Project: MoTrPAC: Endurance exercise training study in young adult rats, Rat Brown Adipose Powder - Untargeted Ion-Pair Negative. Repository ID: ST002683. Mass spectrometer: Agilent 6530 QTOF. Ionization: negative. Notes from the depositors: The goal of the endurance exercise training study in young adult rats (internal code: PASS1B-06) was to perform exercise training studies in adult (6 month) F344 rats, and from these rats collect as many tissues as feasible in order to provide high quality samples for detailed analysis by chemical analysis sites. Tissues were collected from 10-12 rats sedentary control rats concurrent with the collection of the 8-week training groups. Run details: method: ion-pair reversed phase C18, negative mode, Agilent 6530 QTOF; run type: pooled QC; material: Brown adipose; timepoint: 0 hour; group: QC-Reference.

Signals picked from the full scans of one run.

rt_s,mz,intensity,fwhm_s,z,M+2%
935,464.288,2.2e3,4,-,-
935,626.304,2.2e3,7,-,-
935,552.216,2.1e3,4,-,-
936,467.239,6.5e3,5,1,-
936,714.432,4.7e3,5,-,-
936,487.141,4.1e3,5,1,-
936,711.281,3.6e3,7,-,-
936,796.258,3.5e3,6,-,-
936,782.570,3.1e3,4,-,-
936,482.169,3.1e3,5,-,-
936,132.924,3.0e3,40,-,-
936,711.457,2.9e3,5,-,-
936,881.236,2.6e3,6,-,-
936,395.262,2.3e3,7,-,-
936,555.190,2.1e3,4,-,-
936,496.309,2.0e3,46,-,-
937,609.277,7.2e3,5,1,-
937,609.351,6.9e3,5,-,-
937,445.333,5.4e3,12,1,-
937,716.237,4.1e3,5,-,-
937,631.260,3.9e3,6,-,-
937,737.488,3.4e3,5,-,-
937,466.296,3.3e3,5,-,-
937,801.216,3.0e3,5,-,-
937,606.379,3.0e3,4,-,-
937,886.191,2.4e3,5,-,-
937,623.416,2.3e3,6,1,-
937,971.172,2.1e3,5,-,-
937,812.585,2.1e3,5,1,-
938,520.314,3.1e3,5,-,-
938,546.283,2.0e3,11,-,-
939,826.270,5.4e3,7,1,-
939,656.314,5.1e3,7,-,-
939,911.246,4.7e3,7,1,-
939,800.581,3.8e3,5,1,-
939,1166.178,2.8e3,7,1,-
939,741.292,2.6e3,7,-,-
939,458.171,2.4e3,10,-,-
939,869.557,2.4e3,14,-,-
939,457.318,2.0e3,6,-,-
940,774.566,7.1e3,6,1,-
940,547.278,6.7e3,6,1,-
940,531.191,6.0e3,6,1,-
940,632.257,5.7e3,6,1,-
940,717.234,4.9e3,6,1,-
940,802.210,4.5e3,7,1,-
940,534.166,4.3e3,7,-,-
940,972.166,4.1e3,6,1,-
940,887.189,4.0e3,6,-,-
940,996.224,3.5e3,7,1,-
940,1081.202,3.4e3,7,1,-
940,764.523,3.2e3,3,-,-
940,1057.144,2.8e3,6,-,-
940,613.195,2.3e3,6,-,-
941,965.680,8.8e3,4,1,22
941,745.461,8.0e3,5,1,-
941,379.158,6.0e3,6,1,20
941,528.217,5.9e3,7,1,-
941,751.411,3.8e3,6,1,-
941,525.242,3.4e3,6,1,-
941,642.396,2.8e3,4,1,-
941,616.170,2.8e3,6,-,-
941,750.639,2.7e3,6,1,-
941,315.210,2.7e3,6,-,-
941,968.663,2.6e3,4,1,-
941,833.415,2.6e3,5,-,-
941,533.396,2.5e3,7,-,-
942,609.525,6.7e3,7,1,-
942,422.177,3.2e3,6,-,-
943,868.064,3.6e3,31,-,-
943,1122.996,3.4e3,26,-,-
944,665.094,2.6e3,32,-,-
944,580.117,2.5e3,18,-,-
944,760.586,2.4e3,7,1,-
944,835.049,2.3e3,31,-,-
944,906.012,2.1e3,33,-,-
944,920.028,2.0e3,18,-,-
945,798.275,3.5e3,8,1,-
945,968.230,2.5e3,7,-,-
945,1053.209,2.1e3,7,-,-
946,540.367,6.9e3,8,-,-
946,480.310,6.8e3,7,-,-
946,681.488,5.7e3,4,1,-
946,511.160,4.2e3,5,-,-
946,621.335,4.2e3,5,-,-
946,496.230,3.9e3,4,-,-
946,802.598,3.5e3,6,1,-
946,384.312,3.3e3,5,1,-
946,628.320,3.2e3,7,1,-
946,883.253,3.2e3,7,1,-
946,387.287,3.1e3,5,-,-
946,713.298,2.9e3,7,1,-
946,493.256,2.0e3,4,-,-
947,852.614,5.4e3,4,1,-
947,805.441,3.3e3,4,1,-
947,495.302,2.7e3,86,-,-
947,305.024,2.1e3,6,-,-
947,409.266,2.0e3,5,-,-
948,1095.218,8.2e3,7,1,15
948,1180.196,7.9e3,7,1,-
948,667.357,3.7e3,6,-,-
948,1108.715,2.4e3,4,1,-
948,867.537,2.0e3,9,-,-
949,141.017,4.5e3,20,-,-
949,472.250,2.5e3,5,-,-
949,790.596,2.4e3,6,1,-
949,434.215,2.3e3,5,-,-
949,548.344,2.2e3,5,-,-
949,1005.005,2.1e3,17,-,-
949,431.241,2.1e3,4,-,-
949,449.145,2.0e3,5,-,-
950,352.244,3.0e3,18,-,-
951,316.921,7.0e3,32,-,-
951,1160.945,2.0e3,28,-,-
952,317.249,5.9e3,5,1,-
952,566.382,5.1e3,7,1,-
952,953.042,3.3e3,29,1,-
952,824.291,2.4e3,6,-,-
952,214.181,2.4e3,19,-,-
952,954.252,2.1e3,9,-,-
953,1038.019,4.3e3,24,-,-
953,566.102,3.3e3,31,-,-
953,736.057,3.1e3,24,-,-
953,821.035,2.7e3,30,-,-
953,877.499,2.1e3,6,1,-
954,231.944,7.3e3,33,-,-
954,715.416,5.8e3,6,1,-
954,250.145,4.3e3,5,-,-
954,481.124,3.4e3,19,-,-
954,1039.231,2.3e3,15,-,-
954,450.300,2.1e3,8,-,-
955,593.478,9.1e3,15,1,-
955,651.079,3.3e3,33,-,-
955,491.320,3.2e3,12,-,-
955,469.256,2.0e3,6,-,-
956,656.474,6.6e3,13,1,24
956,574.332,3.3e3,5,-,-
956,487.160,3.3e3,5,-,-
956,633.486,2.2e3,7,-,-
957,905.198,6.1e3,5,1,-
957,552.351,6.1e3,6,1,-
957,1075.153,4.3e3,4,-,-
957,1160.131,3.2e3,4,-,-
958,820.220,7.7e3,5,1,-
958,990.174,5.4e3,5,1,-
958,62.987,2.8e3,12,-,-
958,543.303,2.0e3,5,-,-
959,1088.649,6.0e3,5,1,-
959,828.611,5.2e3,10,1,-
959,835.549,5.2e3,6,1,18
959,562.313,4.5e3,5,-,-
959,562.358,4.3e3,7,1,-
959,1173.628,3.3e3,4,1,-
959,500.263,2.3e3,9,-,-
960,834.532,4.1e3,7,-,-
960,749.358,4.1e3,8,1,-
960,848.547,2.7e3,6,1,-
960,441.250,2.2e3,4,-,-
961,508.340,8.7e3,6,1,-
961,143.991,5.9e3,21,-,-
961,568.362,5.7e3,5,-,-
961,437.266,3.2e3,7,-,-
961,1190.718,2.2e3,6,1,-
962,293.249,8.3e3,6,1,-
962,611.525,4.2e3,4,1,-
962,523.328,3.5e3,6,1,-
963,752.331,4.5e3,9,1,-
963,391.249,2.4e3,9,-,-
963,1051.515,2.2e3,13,-,-
964,1056.819,6.7e3,6,1,24
964,504.216,4.8e3,7,1,-
964,945.578,4.7e3,6,1,23
964,584.473,3.7e3,6,-,-
964,942.603,3.5e3,5,1,-
964,948.552,3.4e3,6,1,-
964,630.389,3.1e3,6,1,47
964,438.146,3.0e3,8,-,-
964,1138.822,2.5e3,5,-,-
964,1030.555,2.1e3,4,1,-
964,837.310,2.1e3,9,1,-
965,697.462,6.7e3,5,1,13
965,893.681,5.9e3,5,1,14
965,700.435,5.3e3,6,1,-
965,355.158,3.7e3,5,-,-
965,501.244,3.5e3,6,-,-
965,594.395,2.2e3,5,-,-
966,507.192,3.7e3,7,-,-
966,398.177,3.3e3,7,1,-
966,510.167,2.6e3,7,-,-
967,612.343,7.0e3,7,-,-
967,549.343,6.1e3,6,1,-
967,586.531,3.3e3,4,1,-
967,434.170,2.9e3,9,-,-
967,608.395,2.6e3,6,-,-
967,414.359,2.0e3,7,1,-
968,611.368,4.7e3,8,-,-
968,595.494,4.1e3,22,1,-
968,658.490,3.7e3,22,1,-
969,464.313,2.0e3,4,-,-
971,613.528,3.9e3,7,1,-
971,612.547,3.0e3,9,-,-
971,732.455,2.8e3,5,1,-
971,854.627,2.3e3,7,1,-
972,381.174,9.5e3,5,1,-
972,752.467,8.1e3,6,1,-
972,717.505,7.8e3,6,1,-
972,939.740,5.6e3,5,1,25
972,886.612,4.6e3,6,1,-
972,424.191,4.2e3,7,-,-
972,685.520,3.6e3,4,-,-
972,720.480,2.7e3,6,-,-
972,974.707,2.6e3,6,1,-
972,837.446,2.6e3,6,1,-
972,317.225,2.6e3,8,-,-
973,749.492,8.8e3,6,1,-
973,971.727,8.7e3,6,1,21
973,530.232,5.8e3,8,1,-
973,533.207,5.6e3,8,1,-
973,527.258,5.0e3,6,1,-
973,536.181,4.0e3,8,1,-
973,755.443,4.0e3,6,1,-
973,646.427,3.3e3,5,1,-
973,535.412,2.8e3,8,1,-
973,834.472,2.7e3,6,-,-
973,618.185,2.6e3,7,-,-
973,682.422,2.6e3,9,1,47
973,532.436,2.5e3,6,-,-
973,429.210,2.3e3,7,-,-
973,467.153,2.1e3,7,-,-
973,754.673,2.1e3,6,1,-
973,400.148,2.0e3,6,-,-
974,615.210,2.8e3,6,-,-
974,568.318,2.1e3,23,-,-
975,611.543,5.5e3,11,-,-
975,818.626,2.4e3,5,-,-
976,949.880,2.3e3,10,1,-
977,599.368,8.0e3,7,-,-
977,460.184,3.1e3,11,-,-
978,549.293,8.4e3,7,1,-
978,719.248,6.7e3,6,1,-
978,634.271,6.5e3,6,1,-
978,804.225,5.8e3,7,1,-
978,889.202,4.7e3,6,1,-
978,974.181,3.7e3,6,1,-
978,1059.158,3.3e3,6,1,-
978,1144.134,2.8e3,7,1,-
979,319.265,2.4e3,6,-,-
980,551.504,2.8e3,7,1,-
980,373.297,2.8e3,4,-,-
980,337.236,2.2e3,44,-,-
981,351.252,8.1e3,5,-,-
981,354.227,6.9e3,6,1,-
981,418.300,2.6e3,5,-,-
982,1122.996,4.4e3,57,-,-
982,352.251,3.5e3,5,-,-
983,868.063,5.2e3,43,1,-
983,569.357,2.6e3,8,-,-
984,492.319,5.0e3,12,-,-
984,953.041,4.1e3,65,-,-
984,391.290,3.8e3,5,-,-
984,906.012,2.6e3,40,1,-
984,835.050,2.4e3,45,-,-
985,920.027,2.2e3,41,-,-
985,491.325,2.0e3,37,-,-
986,443.247,3.8e3,6,1,-
986,444.315,2.8e3,5,1,-
986,352.246,2.3e3,4,-,-
987,637.520,5.7e3,4,1,-
987,615.536,5.2e3,4,1,-
987,596.393,4.3e3,6,1,-
987,1038.018,4.3e3,61,-,-
987,474.244,4.0e3,6,-,-
987,467.287,3.8e3,9,1,25
987,489.177,3.7e3,7,1,42
987,990.989,2.7e3,42,-,-
987,477.221,2.1e3,6,-,-
987,684.347,2.1e3,8,-,-
988,386.327,4.6e3,6,-,-
988,390.312,3.5e3,44,-,-
988,821.034,2.6e3,65,-,-
988,1082.720,2.3e3,31,-,-
989,1039.232,3.7e3,32,-,-
989,1124.209,3.0e3,30,-,-
989,580.117,2.9e3,55,-,-
990,651.079,3.4e3,63,-,-
990,861.502,2.3e3,5,1,-
991,357.280,4.9e3,10,-,-
991,736.056,3.3e3,61,-,-
991,954.253,3.1e3,40,-,-
991,417.323,2.7e3,7,-,-
991,750.072,2.6e3,50,-,-
992,539.505,3.5e3,4,-,-
992,451.159,3.2e3,5,-,-
992,436.231,3.0e3,6,-,-
992,665.094,2.9e3,61,1,-
992,433.254,2.1e3,6,-,-
994,495.139,2.6e3,50,-,-
994,749.489,2.2e3,10,-,-
995,494.328,3.0e3,14,-,-
995,935.523,2.3e3,8,1,-
996,568.396,2.5e3,8,-,-
997,571.373,3.5e3,10,-,-
997,748.484,3.4e3,10,-,-
997,572.375,2.3e3,9,-,-
997,685.488,2.1e3,10,-,-
998,459.327,5.8e3,7,1,17
998,1104.467,3.0e3,43,-,-
998,995.971,2.3e3,48,-,-
999,377.268,3.9e3,7,-,-
999,572.313,3.7e3,10,1,29
999,380.242,3.3e3,6,1,-
999,851.541,2.3e3,32,1,-
1004,932.499,3.2e3,45,-,-
1005,544.281,6.8e3,74,-,-
1007,415.324,2.6e3,6,-,-
1008,545.283,2.7e3,39,1,-
1008,1102.453,2.1e3,33,1,-
1009,333.280,8.4e3,10,1,-
1009,767.523,2.5e3,15,-,-
1009,590.392,2.5e3,16,1,-
1010,891.270,9.4e3,6,1,13
1010,976.247,7.3e3,7,1,-
1010,1146.201,4.9e3,6,1,-
1011,365.268,6.2e3,7,-,-
1011,1061.226,5.9e3,7,1,-
1011,951.897,4.0e3,7,-,-
1011,633.362,3.9e3,6,1,-
1011,847.572,3.1e3,22,1,-
1012,368.242,6.6e3,7,1,-
1014,793.534,3.0e3,21,-,-
1014,369.301,2.4e3,7,1,-
1015,484.277,5.4e3,7,-,-
1016,613.384,4.8e3,8,-,-
1016,662.354,4.6e3,6,1,-
1016,747.330,3.1e3,6,1,-
1016,1017.476,2.5e3,43,-,-
1016,832.307,2.5e3,6,-,-
1016,886.614,2.3e3,8,-,-
1016,917.284,2.1e3,7,-,-
1017,610.412,2.1e3,7,-,-
1018,1189.445,2.2e3,43,-,-
1020,848.526,2.7e3,41,-,-
1022,462.201,2.8e3,10,-,-
1023,674.496,7.2e3,7,1,-
1023,359.296,5.2e3,7,-,-
1023,1029.875,4.4e3,8,1,47
1023,532.248,4.1e3,7,-,-
1023,463.289,3.9e3,7,-,-
1023,846.547,3.0e3,19,-,-
1023,529.275,2.7e3,9,-,-
1023,983.814,2.4e3,5,-,-
1023,756.504,2.2e3,9,-,-
1023,753.527,2.0e3,4,-,-
1024,453.220,9.0e3,8,-,-
1024,613.560,6.7e3,9,1,-
1024,1011.863,5.4e3,9,1,57
1024,895.771,5.4e3,4,1,-
1024,535.223,3.2e3,6,-,-
1024,985.829,2.9e3,7,1,-
1024,538.197,2.7e3,6,-,-
1024,426.208,2.2e3,4,-,-
1025,383.189,2.0e3,4,-,-
1027,625.419,2.3e3,33,-,-
1027,618.300,2.1e3,38,-,-
1028,1176.458,4.7e3,19,1,-
1028,572.313,4.6e3,9,1,28
1028,844.553,2.5e3,28,-,-
1028,945.525,2.4e3,13,-,-
1029,1082.837,5.7e3,9,1,37
1029,476.260,5.2e3,7,-,-
1029,491.192,3.9e3,6,-,-
1029,479.237,2.5e3,7,-,-
1029,879.572,2.2e3,16,-,-
1031,473.286,3.7e3,7,-,-
1031,1055.891,3.4e3,7,1,-
1031,1037.879,2.8e3,6,1,65
1031,605.408,2.5e3,6,-,-
1032,759.645,5.7e3,4,-,-
1033,914.577,3.7e3,16,-,-
1033,383.318,2.5e3,6,-,-
1034,917.551,4.5e3,23,1,-
1038,446.331,4.8e3,7,1,-
1039,684.398,7.7e3,6,1,-
1039,621.401,5.8e3,6,1,14
1039,590.445,2.8e3,6,1,-
1039,373.311,2.4e3,7,-,-
1039,744.615,2.3e3,5,-,-
1040,945.577,3.7e3,8,-,-
1041,472.347,4.2e3,6,1,-
1041,854.584,3.2e3,25,-,-
1043,762.580,8.4e3,5,-,-
1043,844.558,3.4e3,12,-,-
1044,379.283,3.0e3,7,-,-
1045,382.257,2.7e3,7,-,-
